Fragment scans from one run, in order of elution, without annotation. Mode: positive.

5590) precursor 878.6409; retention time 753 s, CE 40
89.060/1.00
86.097/0.58
63.073/0.51
108.665/0.51
71.222/0.50
61.297/0.50

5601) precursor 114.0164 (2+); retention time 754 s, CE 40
71.029/1.00
80.034/0.43
82.537/0.16
91.001/0.10
59.521/0.10
99.006/0.08
100.006/0.08
68.527/0.07
74.060/0.07
90.001/0.06
71.530/0.05
121.966/0.04
123.964/0.03
62.024/0.03

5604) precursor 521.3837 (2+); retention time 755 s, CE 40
89.060/1.00
184.073/0.49
103.075/0.32
101.096/0.22
159.138/0.21
133.086/0.20
87.044/0.19
86.097/0.19
125.000/0.13
145.122/0.12
101.060/0.11
73.029/0.10
147.102/0.07
203.165/0.06
87.081/0.06
85.065/0.05
191.128/0.05
185.076/0.05

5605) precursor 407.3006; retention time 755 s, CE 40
376.260/1.00
57.070/0.37
339.056/0.09
53.963/0.08

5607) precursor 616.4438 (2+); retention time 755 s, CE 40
89.060/1.00
133.086/0.27
103.076/0.26
159.138/0.17
101.096/0.17
87.044/0.15
145.122/0.13
92.077/0.07
191.128/0.06
147.101/0.06
87.081/0.06
101.060/0.05
131.107/0.05
177.112/0.04
117.092/0.04
581.473/0.03
1147.749/0.03
138.686/0.03

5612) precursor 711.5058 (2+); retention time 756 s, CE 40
133.086/1.00
159.138/0.50
147.102/0.49
145.122/0.44
103.076/0.43
177.112/0.41
627.867/0.37
191.127/0.33
740.198/0.31
466.656/0.29
636.034/0.29
265.392/0.28
127.228/0.27
641.707/0.27
101.059/0.26
222.076/0.26
154.334/0.25
171.719/0.25

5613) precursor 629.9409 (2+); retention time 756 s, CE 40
89.060/1.00
159.139/0.56
92.076/0.30
133.086/0.26
87.044/0.24
103.076/0.20
963.562/0.20
360.171/0.17
393.227/0.15
456.800/0.14
90.086/0.14
98.762/0.14
93.654/0.13

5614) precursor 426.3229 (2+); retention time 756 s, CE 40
89.059/1.00
103.075/0.29
203.163/0.16
353.458/0.15
101.096/0.14
522.713/0.14
356.069/0.14
159.138/0.14
205.275/0.14
236.617/0.14
294.207/0.13
87.044/0.13
191.129/0.13
172.196/0.13
142.882/0.13
259.128/0.12

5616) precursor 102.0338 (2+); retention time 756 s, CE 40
60.045/1.00
56.965/0.36
59.061/0.23
61.040/0.16
67.510/0.14
88.023/0.14
79.018/0.13
76.515/0.12
61.048/0.05
58.505/0.04

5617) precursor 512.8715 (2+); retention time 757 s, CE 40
89.060/1.00
184.073/0.43
103.076/0.39
133.086/0.31
159.138/0.17
101.096/0.17
87.044/0.12
86.096/0.11
203.165/0.10
635.994/0.10
746.058/0.10
101.060/0.09
113.168/0.09
125.000/0.08
387.921/0.08

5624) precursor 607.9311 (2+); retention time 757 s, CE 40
89.060/1.00
133.086/0.26
92.076/0.13
159.138/0.12
87.044/0.11
101.096/0.09
177.113/0.09
103.076/0.08
191.129/0.08
203.164/0.07
131.107/0.07
101.059/0.06
147.102/0.06
833.609/0.06
119.699/0.06
85.065/0.06
642.370/0.06
98.284/0.06

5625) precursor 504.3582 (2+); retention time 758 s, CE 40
89.059/1.00
92.083/0.48
103.075/0.22
145.122/0.18
133.086/0.15
521.289/0.14
101.060/0.13
73.029/0.13
87.044/0.13
154.139/0.12

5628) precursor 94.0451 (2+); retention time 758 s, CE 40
71.029/1.00
80.034/0.56
59.521/0.21
68.527/0.13
82.537/0.12
71.530/0.12
80.535/0.09
72.028/0.09
81.033/0.05
91.542/0.04
100.024/0.04

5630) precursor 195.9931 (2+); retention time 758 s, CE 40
155.975/1.00
149.962/0.87
102.949/0.84
125.964/0.71
72.937/0.66
113.964/0.62
131.974/0.58
68.943/0.52
51.940/0.30
67.935/0.30
143.975/0.30
126.973/0.29
84.938/0.27
178.991/0.26
90.948/0.25
119.951/0.22
167.972/0.20
131.951/0.19

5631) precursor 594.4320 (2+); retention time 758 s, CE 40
89.060/1.00
159.138/0.22
133.086/0.21
103.076/0.20
101.096/0.20
145.122/0.19
87.044/0.17
147.102/0.12
87.080/0.11
101.060/0.11
191.127/0.05
203.164/0.05
189.148/0.04
115.112/0.04
205.143/0.03
871.859/0.03
502.959/0.03

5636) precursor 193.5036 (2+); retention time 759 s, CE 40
155.974/1.00
102.948/0.80
135.044/0.76
125.964/0.53
143.975/0.48
84.938/0.26
178.991/0.19
58.065/0.16
107.049/0.14
242.498/0.13
152.017/0.12
70.009/0.11
50.388/0.11
130.282/0.11
62.070/0.10
62.340/0.10
51.492/0.10

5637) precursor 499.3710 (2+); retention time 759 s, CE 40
89.060/1.00
103.076/0.39
101.096/0.34
133.086/0.21
159.138/0.18
101.060/0.17
73.029/0.16
87.044/0.16
203.164/0.14
145.122/0.13
147.102/0.10
191.127/0.07
92.075/0.06
87.081/0.06
83.085/0.05
90.063/0.05
189.149/0.05
131.107/0.05

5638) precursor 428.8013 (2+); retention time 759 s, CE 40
120.682/1.00
565.357/0.93
667.421/0.92
434.870/0.88
195.848/0.88
645.703/0.84
511.264/0.83
623.391/0.83
440.761/0.77
98.758/0.77
267.574/0.76
131.001/0.70
146.652/0.70
73.067/0.70

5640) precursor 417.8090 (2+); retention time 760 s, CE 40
59.049/1.00
89.060/0.27
103.075/0.22
790.163/0.15
804.514/0.14
529.097/0.14
780.352/0.14
698.253/0.14
449.444/0.13
150.251/0.13
331.047/0.13
159.301/0.13
93.799/0.13
61.106/0.12
78.939/0.11
363.296/0.11
78.018/0.11

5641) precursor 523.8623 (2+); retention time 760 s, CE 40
89.060/1.00
184.073/0.61
711.447/0.39
857.544/0.36
104.107/0.32
755.463/0.24
911.193/0.19
368.494/0.17
813.504/0.17
227.102/0.16
264.653/0.16
268.269/0.15
113.512/0.14
73.776/0.14
73.092/0.13
73.569/0.13

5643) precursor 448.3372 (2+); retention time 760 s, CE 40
89.060/1.00
92.084/0.46
597.675/0.28
101.060/0.27
504.893/0.26
229.902/0.24
377.985/0.23
209.644/0.23
70.514/0.21
133.795/0.20

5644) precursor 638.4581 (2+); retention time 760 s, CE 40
89.060/1.00
133.086/0.43
103.075/0.26
159.138/0.24
101.060/0.17
818.976/0.15
1022.686/0.13
770.164/0.13
614.293/0.13
328.863/0.13
164.025/0.12
176.000/0.12
185.075/0.11
218.308/0.11

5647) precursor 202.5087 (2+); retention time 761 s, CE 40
155.974/1.00
143.975/0.98
125.964/0.84
101.751/0.72
354.687/0.72
55.916/0.69
50.405/0.68
81.732/0.66
92.880/0.66
87.398/0.65
222.962/0.64

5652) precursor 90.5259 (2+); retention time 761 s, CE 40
57.020/1.00
130.906/1.00
76.516/0.96

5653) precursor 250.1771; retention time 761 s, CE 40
250.178/1.00
77.385/0.54
63.950/0.53
119.229/0.52
63.467/0.48
80.025/0.46
53.258/0.46

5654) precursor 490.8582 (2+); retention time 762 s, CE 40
89.060/1.00
159.138/0.35
103.075/0.29
101.096/0.25
530.776/0.20
626.410/0.20
444.302/0.18
116.458/0.15
125.087/0.15
110.530/0.15

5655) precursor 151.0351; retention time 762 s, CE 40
97.010/1.00
88.004/0.73
115.964/0.21
106.015/0.15
133.975/0.12
111.020/0.09
116.972/0.08
78.999/0.06
138.980/0.04
87.004/0.03
67.935/0.03

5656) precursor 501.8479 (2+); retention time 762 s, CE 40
89.060/1.00
667.423/0.47
769.480/0.36
103.075/0.34
87.044/0.25
528.441/0.24
736.248/0.24
145.122/0.24
760.159/0.24
420.330/0.22
103.920/0.22
243.453/0.22
176.218/0.21
131.174/0.20
144.167/0.20

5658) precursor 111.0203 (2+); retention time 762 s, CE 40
97.010/1.00
88.004/0.82
87.004/0.59
115.964/0.42
98.007/0.34
113.964/0.30
116.972/0.24
99.512/0.09
96.009/0.09
89.002/0.09
131.974/0.09
106.015/0.08
87.505/0.07
133.974/0.07
91.437/0.06
79.737/0.05
117.959/0.05
97.162/0.05

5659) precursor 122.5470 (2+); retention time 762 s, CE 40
88.023/1.00
79.018/0.91
56.965/0.84
67.510/0.42
76.515/0.38
58.505/0.10
90.526/0.10
97.029/0.10
99.531/0.09
70.013/0.09
85.521/0.05
88.525/0.04
79.520/0.03

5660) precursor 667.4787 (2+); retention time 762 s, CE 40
133.086/1.00
103.076/0.68
147.102/0.37
159.138/0.34
101.060/0.26
101.096/0.26
145.122/0.23
177.111/0.21
203.163/0.20
1216.374/0.17
361.653/0.17
303.921/0.17
243.121/0.17
117.091/0.16
205.143/0.15
268.356/0.15
113.633/0.14
131.106/0.14

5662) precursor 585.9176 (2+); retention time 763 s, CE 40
89.060/1.00
159.138/0.52
103.075/0.23
133.086/0.21
87.044/0.21
930.140/0.18
436.596/0.17
111.269/0.17
279.419/0.16
253.168/0.15
142.007/0.15
147.101/0.15
795.179/0.15
498.029/0.15
139.916/0.14
246.032/0.14
81.721/0.13
86.864/0.13

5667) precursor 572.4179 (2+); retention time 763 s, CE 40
89.060/1.00
101.096/0.27
133.086/0.25
103.076/0.25
159.138/0.21
147.102/0.18
87.044/0.16
115.112/0.07
101.060/0.07
145.123/0.06
191.128/0.05
131.107/0.05
203.164/0.05
936.284/0.04
738.719/0.04
738.853/0.04
930.693/0.04
86.709/0.04

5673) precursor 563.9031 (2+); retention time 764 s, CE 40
89.060/1.00
133.086/0.22
103.076/0.20
159.138/0.19
87.044/0.09
101.060/0.08
147.100/0.07
761.731/0.06
115.111/0.06
504.049/0.06
150.209/0.05
239.148/0.05
399.426/0.05
100.823/0.05
148.096/0.05
81.377/0.04

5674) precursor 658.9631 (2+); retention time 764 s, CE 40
103.075/1.00
133.086/1.00
191.127/0.84
147.100/0.68
425.373/0.66
1031.221/0.66
1194.316/0.61
177.112/0.59
935.475/0.58
99.493/0.54
208.110/0.54
288.938/0.48

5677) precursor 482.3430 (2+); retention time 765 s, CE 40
89.060/1.00
103.076/0.28
643.724/0.22
693.434/0.22
248.018/0.22
906.818/0.20
946.567/0.20
78.697/0.20
137.273/0.18
91.784/0.18
161.053/0.17

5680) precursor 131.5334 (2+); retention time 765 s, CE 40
97.010/1.00
88.004/0.63
98.007/0.25
99.512/0.23
115.964/0.20
133.974/0.16
89.002/0.13
106.015/0.13
108.517/0.10
116.972/0.09
87.004/0.07
100.510/0.05
138.980/0.05
97.511/0.04
117.959/0.04
107.012/0.03
78.999/0.03

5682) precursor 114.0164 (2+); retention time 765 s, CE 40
71.029/1.00
80.034/0.55
82.537/0.14
99.006/0.12
91.001/0.11
59.521/0.10
68.527/0.09
100.006/0.09
74.060/0.06
90.001/0.06
121.966/0.06
119.957/0.04
80.535/0.04
91.542/0.04

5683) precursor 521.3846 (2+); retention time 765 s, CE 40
184.073/1.00
86.096/0.41
125.000/0.35
89.060/0.18
92.083/0.12
185.077/0.06
362.572/0.05
714.251/0.05
147.101/0.04
103.076/0.04
307.347/0.04
702.618/0.04
433.994/0.04
107.423/0.04
164.653/0.04
94.074/0.04
249.188/0.04
227.599/0.03

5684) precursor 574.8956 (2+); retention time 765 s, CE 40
89.060/1.00
813.513/0.57
1017.662/0.39
915.571/0.38
103.076/0.37
1078.979/0.35
1036.747/0.33
933.346/0.33
401.417/0.33
596.775/0.31
174.639/0.31
224.780/0.30
369.557/0.30
668.594/0.30
218.879/0.28
97.305/0.27
137.193/0.27
145.123/0.26

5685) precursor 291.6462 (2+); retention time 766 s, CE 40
184.072/1.00
328.266/0.95
79.855/0.89
446.737/0.88
202.130/0.88
65.221/0.82
63.368/0.81
57.904/0.80

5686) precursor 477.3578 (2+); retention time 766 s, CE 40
89.060/1.00
103.076/0.37
159.138/0.32
101.096/0.27
87.081/0.13
437.193/0.12
203.164/0.10
73.029/0.09
133.085/0.08
654.299/0.08
96.063/0.08
176.825/0.08
630.196/0.07
83.504/0.07
275.669/0.07
107.188/0.07
236.187/0.07
165.140/0.07

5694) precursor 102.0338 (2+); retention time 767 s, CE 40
60.045/1.00
56.965/0.23
59.061/0.19
61.040/0.14
88.023/0.13
76.515/0.09
67.510/0.09
79.018/0.06
61.048/0.04

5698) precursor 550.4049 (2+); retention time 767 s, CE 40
89.060/1.00
103.075/0.28
101.096/0.26
133.087/0.19
159.138/0.19
191.128/0.16
147.101/0.10
87.044/0.10
87.080/0.09
145.122/0.07
101.060/0.07
1081.771/0.07
203.164/0.06
922.016/0.06
398.718/0.05
753.072/0.05
205.143/0.05
107.070/0.05

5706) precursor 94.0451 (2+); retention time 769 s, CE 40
71.029/1.00
80.034/0.53
59.521/0.15
71.530/0.14
82.537/0.13
68.527/0.11
80.535/0.07
72.028/0.05

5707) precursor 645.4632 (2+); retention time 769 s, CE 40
89.060/1.00
133.086/0.47
103.075/0.42
159.138/0.36
147.101/0.30
205.143/0.15
101.060/0.13
173.154/0.12
1074.290/0.12
145.122/0.12
115.111/0.12
999.820/0.11
92.082/0.11
177.112/0.11
563.991/0.11
117.091/0.10
288.538/0.08
130.086/0.08

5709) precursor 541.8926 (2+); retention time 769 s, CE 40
89.060/1.00
159.137/0.25
87.044/0.22
92.084/0.17
191.128/0.14
87.080/0.14
103.076/0.14
81.195/0.13
86.285/0.12
104.405/0.12
538.111/0.12
102.642/0.12
218.281/0.12

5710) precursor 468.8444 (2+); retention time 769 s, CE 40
89.060/1.00
159.138/0.94
103.075/0.68
101.096/0.54
582.539/0.48
444.977/0.47
75.121/0.46
74.192/0.46
100.353/0.45
141.149/0.45
115.649/0.44
362.384/0.43
118.946/0.43
160.915/0.41

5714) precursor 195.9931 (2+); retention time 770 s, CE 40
155.974/1.00
102.948/0.71
51.940/0.57
149.961/0.57
125.964/0.55
113.963/0.54
143.975/0.47
103.956/0.47
72.937/0.44
131.974/0.44
68.943/0.40
144.983/0.40
85.945/0.38
178.991/0.19
153.960/0.17
126.972/0.17
140.951/0.17
131.952/0.16

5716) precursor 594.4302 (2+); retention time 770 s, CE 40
89.060/1.00
133.086/0.51
87.044/0.18
183.747/0.14
660.225/0.14
103.075/0.13
98.249/0.11

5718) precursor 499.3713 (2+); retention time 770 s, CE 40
89.060/1.00
103.075/0.55
147.101/0.30
173.153/0.25
511.238/0.18
372.297/0.18
685.776/0.18
133.086/0.16
256.634/0.16
87.080/0.16
101.060/0.15
266.717/0.15
641.336/0.15
215.564/0.15
270.509/0.14
187.030/0.13
112.895/0.13
218.085/0.13

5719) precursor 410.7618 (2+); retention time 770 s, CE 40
86.097/1.00
343.195/0.99
478.326/0.61
337.204/0.30
319.194/0.19
163.015/0.17
242.258/0.16
242.460/0.15
72.251/0.14
68.340/0.13

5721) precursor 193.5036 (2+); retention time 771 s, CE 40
155.975/1.00
102.948/0.89
125.964/0.67
135.044/0.60
84.937/0.21
143.975/0.18
178.991/0.17
113.255/0.11
223.563/0.11
58.065/0.11
341.336/0.10
169.845/0.10
91.092/0.10
172.041/0.10
89.824/0.10
81.228/0.10
206.276/0.10
56.818/0.10

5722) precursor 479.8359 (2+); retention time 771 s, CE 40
769.489/1.00
770.482/0.73
81.070/0.68
827.526/0.65
89.060/0.57
862.934/0.57
667.423/0.55
817.156/0.50
338.275/0.48
369.172/0.46
845.374/0.45
499.087/0.45
340.721/0.44
133.842/0.43
364.957/0.42
95.086/0.41
262.532/0.40
110.533/0.40

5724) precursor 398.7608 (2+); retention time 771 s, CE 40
337.203/1.00
86.097/0.91
478.329/0.31
56.965/0.28
250.737/0.26
184.073/0.25
440.507/0.22
759.108/0.22
71.093/0.21
211.409/0.21
91.874/0.20
118.341/0.19
58.228/0.19
74.190/0.19

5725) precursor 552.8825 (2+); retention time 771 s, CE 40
89.060/1.00
92.083/0.92
871.554/0.42
393.008/0.30
334.424/0.28
190.031/0.27
279.365/0.27
540.654/0.27
103.076/0.26
535.982/0.26
84.948/0.25
95.903/0.24

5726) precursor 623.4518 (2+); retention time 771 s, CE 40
89.060/1.00
103.075/0.24
159.138/0.23
133.086/0.18
147.102/0.12
101.096/0.11
145.123/0.09
87.044/0.08
191.128/0.07
101.060/0.07
205.143/0.07
647.769/0.06
203.165/0.06
530.980/0.06
177.110/0.05
707.263/0.05
774.822/0.05
306.900/0.05

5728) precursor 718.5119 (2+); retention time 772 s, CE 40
133.086/1.00
103.075/0.61
652.962/0.36
670.616/0.32
159.138/0.31
250.985/0.29
308.405/0.28
123.225/0.25

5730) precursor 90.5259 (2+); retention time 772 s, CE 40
126.408/1.00
57.618/0.81
168.717/0.81
97.598/0.81
61.426/0.79
64.127/0.74
55.125/0.65

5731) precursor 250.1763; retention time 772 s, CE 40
250.178/1.00
92.075/0.89
57.070/0.59
201.865/0.57
160.890/0.47

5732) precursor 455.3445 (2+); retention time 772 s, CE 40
89.060/1.00
103.075/0.83
101.096/0.34
159.138/0.32
408.325/0.16
101.632/0.15
178.011/0.15
147.101/0.13
108.587/0.13
87.603/0.13
66.811/0.12

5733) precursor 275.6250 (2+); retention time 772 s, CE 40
421.169/1.00
154.648/0.88
138.697/0.86
50.321/0.78
246.828/0.78
69.400/0.75
63.480/0.74
60.567/0.72
126.992/0.70
72.219/0.69
53.029/0.66

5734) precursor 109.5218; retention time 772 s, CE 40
87.004/1.00
96.009/0.25
74.998/0.10
84.003/0.07
72.937/0.06
86.007/0.05
77.999/0.04
71.940/0.04
98.013/0.03

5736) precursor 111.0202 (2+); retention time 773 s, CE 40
97.010/1.00
88.004/0.63
87.004/0.58
115.964/0.35
98.007/0.22
133.974/0.19
113.964/0.17
116.972/0.10
106.015/0.10
96.009/0.09
131.974/0.09
89.002/0.08
88.503/0.07
99.512/0.05
128.871/0.04
87.529/0.04
54.730/0.04
190.324/0.04

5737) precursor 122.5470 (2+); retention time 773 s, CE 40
88.023/1.00
79.018/0.87
56.965/0.81
67.510/0.38
76.515/0.37
99.531/0.10
70.013/0.09
90.526/0.09
97.029/0.08
58.505/0.08
85.520/0.05
88.525/0.04
79.520/0.04

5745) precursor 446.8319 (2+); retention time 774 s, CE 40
89.060/1.00
103.075/0.56
212.672/0.49
88.132/0.48
81.942/0.48
626.280/0.47
105.251/0.44

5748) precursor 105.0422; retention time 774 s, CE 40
105.045/1.00
64.016/0.85
58.065/0.17
60.081/0.16
60.958/0.15

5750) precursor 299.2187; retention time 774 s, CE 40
299.218/1.00
57.070/0.11
55.055/0.08
71.086/0.07
61.891/0.07
188.240/0.07

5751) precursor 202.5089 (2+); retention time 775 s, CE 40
269.880/1.00
122.177/0.95
126.620/0.94
155.975/0.92
50.933/0.89
263.191/0.85
77.005/0.80

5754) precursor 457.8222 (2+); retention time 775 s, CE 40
147.102/1.00
623.405/0.99
93.329/0.92

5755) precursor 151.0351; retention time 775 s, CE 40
97.010/1.00
88.004/0.74
115.964/0.24
133.975/0.15
106.015/0.13
111.020/0.10
116.972/0.07
138.980/0.05
87.004/0.05
78.999/0.05

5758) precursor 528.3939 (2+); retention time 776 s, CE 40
89.060/1.00
133.086/0.35
103.076/0.27
85.101/0.23
159.138/0.21
101.096/0.19
511.381/0.17
101.060/0.08
177.112/0.08
87.048/0.07
371.223/0.07
203.165/0.07
90.063/0.06
117.091/0.06
147.102/0.06
87.080/0.05
826.231/0.05
218.060/0.04

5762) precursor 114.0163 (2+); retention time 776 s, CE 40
71.029/1.00
80.034/0.42
82.537/0.23
99.006/0.12
100.006/0.11
59.521/0.11
90.001/0.11
91.001/0.09
121.966/0.07
68.527/0.07
71.530/0.07
119.957/0.06
74.060/0.05
62.024/0.05
123.964/0.04
89.040/0.03

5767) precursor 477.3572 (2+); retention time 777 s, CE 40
866.182/1.00
259.332/0.91
147.777/0.86
126.194/0.84
103.075/0.83
167.013/0.81
375.149/0.81
161.571/0.78
578.163/0.78
111.719/0.75
87.522/0.75
78.685/0.71
187.701/0.71

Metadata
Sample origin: Canis lupus familiaris
Acquired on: Thermo Q Exactive Orbitrap
Material: serum
Sample: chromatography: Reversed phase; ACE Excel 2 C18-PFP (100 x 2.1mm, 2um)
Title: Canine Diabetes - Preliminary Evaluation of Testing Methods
